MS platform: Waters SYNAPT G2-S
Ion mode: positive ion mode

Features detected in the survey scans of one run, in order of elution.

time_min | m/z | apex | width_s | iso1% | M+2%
7.65 | 483.292 | 4.3e2 | 20 | - | -
7.65 | 101.958 | 2.8e2 | 99 | - | -
7.65 | 178.123 | 2.6e2 | 51 | - | -
7.65 | 116.963 | 2.1e2 | 48 | - | -
7.71 | 281.076 | 3.3e2 | 48 | - | -
7.77 | 345.204 | 6.6e2 | 36 | - | -
7.77 | 112.967 | 3.8e2 | 48 | - | -
7.77 | 220.110 | 3.6e2 | 49 | - | -
7.77 | 447.232 | 3.3e2 | 49 | - | -
7.85 | 350.253 | 1.9e3 | 36 | 27 | -
7.85 | 443.201 | 1.4e3 | 20 | - | -
7.85 | 567.204 | 2.1e2 | 44 | - | -
7.85 | 273.172 | 1.9e2 | 28 | - | -
7.91 | 259.167 | 3.3e3 | 25 | - | -
7.91 | 140.994 | 6.2e2 | 88 | - | -
7.91 | 230.245 | 2.9e2 | 23 | - | -
7.91 | 321.242 | 2.2e2 | 43 | - | -
7.91 | 148.087 | 1.9e2 | 28 | - | -
7.91 | 195.932 | 1.9e2 | 51 | - | -
7.99 | 143.960 | 6.5e2 | 77 | - | -
7.99 | 143.981 | 4.6e2 | 104 | - | -
7.99 | 142.985 | 3.1e2 | 84 | - | -
7.99 | 449.197 | 2.9e2 | 35 | - | -
7.99 | 215.890 | 2.6e2 | 36 | - | -
7.99 | 226.159 | 2.3e2 | 28 | - | -
7.99 | 119.957 | 2.1e2 | 49 | - | -
7.99 | 134.073 | 1.9e2 | 64 | - | -
8.04 | 337.235 | 2.9e3 | 28 | - | -
8.04 | 161.133 | 2.9e3 | 16 | - | -
8.04 | 260.095 | 2.6e3 | 25 | - | -
8.04 | 285.203 | 2.5e3 | 16 | - | -
8.04 | 115.965 | 2.5e3 | 112 | - | -
8.04 | 194.118 | 8.4e2 | 92 | - | -
8.04 | 471.235 | 7.9e2 | 15 | - | -
8.04 | 102.955 | 5.2e2 | 109 | - | -
8.04 | 166.083 | 4.9e2 | 28 | - | -
8.04 | 303.195 | 2.6e2 | 43 | - | -
8.04 | 118.969 | 1.8e2 | 28 | - | -
8.12 | 307.188 | 1.7e3 | 15 | - | -
8.12 | 193.132 | 4.6e2 | 68 | - | -
